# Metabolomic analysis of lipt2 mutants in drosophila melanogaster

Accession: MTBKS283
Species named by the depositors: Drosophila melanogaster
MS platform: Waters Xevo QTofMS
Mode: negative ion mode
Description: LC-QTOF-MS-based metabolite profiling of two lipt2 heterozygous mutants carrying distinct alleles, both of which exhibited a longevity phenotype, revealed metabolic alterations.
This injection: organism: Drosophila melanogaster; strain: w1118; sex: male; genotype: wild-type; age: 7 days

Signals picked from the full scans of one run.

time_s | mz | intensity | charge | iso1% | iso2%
52 | 128.034 | 2.0e2 | - | - | -
52 | 331.052 | 2.9e1 | - | - | -
52 | 386.112 | 2.7e1 | - | - | -
52 | 146.264 | 4.1e1 | - | - | -
52 | 315.084 | 3.0e1 | - | - | -
53 | 132.029 | 8.6e2 | 1 | 6 | 2
53 | 102.057 | 6.5e1 | - | - | -
53 | 333.058 | 5.6e1 | - | - | -
53 | 301.069 | 3.0e1 | - | - | -
53 | 315.079 | 2.4e1 | - | - | -
53 | 317.043 | 2.2e1 | - | - | -
54 | 88.040 | 4.9e1 | - | - | -
54 | 333.062 | 5.8e1 | - | - | -
59 | 141.016 | 1.1e2 | - | - | -
59 | 127.001 | 2.9e1 | - | - | -
59 | 202.987 | 1.9e1 | - | - | -
61 | 413.092 | 2.7e1 | - | - | -
61 | 195.049 | 4.5e3 | - | - | -
61 | 391.110 | 3.2e2 | - | - | -
61 | 149.043 | 1.6e1 | - | - | -
62 | 196.058 | 4.2e2 | - | - | -
62 | 293.027 | 2.4e2 | - | - | -
62 | 176.935 | 2.4e2 | - | - | -
62 | 197.059 | 1.3e2 | - | - | -
62 | 292.924 | 1.2e2 | - | - | -
62 | 78.959 | 1.2e2 | - | - | -
62 | 129.019 | 7.5e1 | - | - | -
62 | 177.039 | 3.5e1 | - | - | -
62 | 390.902 | 3.2e1 | - | - | -
62 | 315.012 | 2.0e1 | - | - | -
63 | 96.969 | 9.6e2 | - | - | -
63 | 165.039 | 2.5e1 | - | - | -
63 | 72.994 | 1.9e1 | - | - | -
64 | 183.016 | 2.2e2 | 1 | 7 | -
64 | 132.946 | 1.4e2 | - | - | -
64 | 167.020 | 6.8e1 | - | - | -
64 | 134.943 | 5.4e1 | - | - | -
65 | 70.947 | 6.5e1 | - | - | -
65 | 72.944 | 6.4e1 | - | - | -
65 | 200.097 | 4.4e1 | - | - | -
68 | 357.003 | 4.9e1 | - | - | -
69 | 135.029 | 2.2e1 | - | - | -
70 | 259.023 | 2.9e2 | 1 | 10 | -
70 | 174.009 | 1.6e1 | - | - | -
70 | 173.009 | 1.9e2 | - | - | -
70 | 99.009 | 1.3e2 | 1 | 7 | -
70 | 208.986 | 8.1e1 | - | - | -
70 | 112.989 | 5.4e1 | - | - | -
71 | 226.996 | 8.0e2 | 1 | 8 | 33
72 | 142.998 | 3.4e1 | - | - | -
73 | 191.021 | 9.4e1 | - | - | -
73 | 111.009 | 3.8e1 | - | - | -
73 | 210.983 | 2.8e1 | 1 | 11 | -
73 | 230.004 | 2.4e1 | - | - | -
74 | 445.058 | 5.5e1 | - | - | -
75 | 519.053 | 2.0e1 | - | - | -
75 | 267.077 | 6.3e1 | - | - | -
76 | 116.897 | 2.1e1 | - | - | -
77 | 270.948 | 8.6e1 | - | - | -
77 | 272.946 | 8.2e1 | - | - | -
77 | 78.920 | 7.2e1 | - | - | -
77 | 80.917 | 6.5e1 | - | - | -
77 | 160.845 | 4.1e1 | - | - | -
78 | 171.006 | 5.0e2 | - | - | -
78 | 193.035 | 2.5e2 | - | - | -
78 | 103.003 | 5.5e1 | - | - | -
78 | 78.958 | 3.8e1 | - | - | -
79 | 172.013 | 1.8e1 | - | - | -
80 | 202.991 | 2.2e1 | - | - | -
81 | 152.998 | 2.1e1 | - | - | -
82 | 217.004 | 8.1e1 | - | - | -
83 | 202.987 | 2.6e1 | - | - | -
84 | 89.024 | 1.1e2 | 1 | 5 | -
89 | 184.002 | 2.6e1 | - | - | -
89 | 127.003 | 4.8e1 | - | - | -
92 | 259.022 | 3.4e1 | - | - | -
94 | 174.099 | 5.8e2 | - | - | -
94 | 164.072 | 9.0e1 | - | - | -
95 | 118.918 | 5.0e1 | - | - | -
95 | 173.096 | 3.8e1 | - | - | -
96 | 96.971 | 4.5e1 | - | - | -
96 | 168.991 | 2.3e1 | - | - | -
98 | 240.971 | 1.7e1 | - | - | -
100 | 202.988 | 2.7e1 | - | - | -
102 | 202.986 | 3.4e1 | - | - | -
107 | 128.036 | 5.9e1 | - | - | -
111 | 112.987 | 1.9e1 | - | - | -
122 | 217.005 | 9.3e1 | - | - | -
122 | 119.033 | 2.4e1 | - | - | -
129 | 202.987 | 3.2e1 | - | - | -
133 | 202.991 | 2.8e1 | - | - | -
134 | 112.987 | 2.2e1 | - | - | -
136 | 217.003 | 8.7e1 | - | - | -
138 | 118.920 | 2.1e1 | - | - | -
138 | 240.968 | 1.7e1 | - | - | -
141 | 87.009 | 5.4e1 | - | - | -
141 | 202.985 | 2.3e1 | - | - | -
144 | 306.077 | 2.8e2 | 1 | 14 | 9
145 | 328.058 | 2.7e1 | - | - | -
156 | 202.989 | 3.1e1 | - | - | -
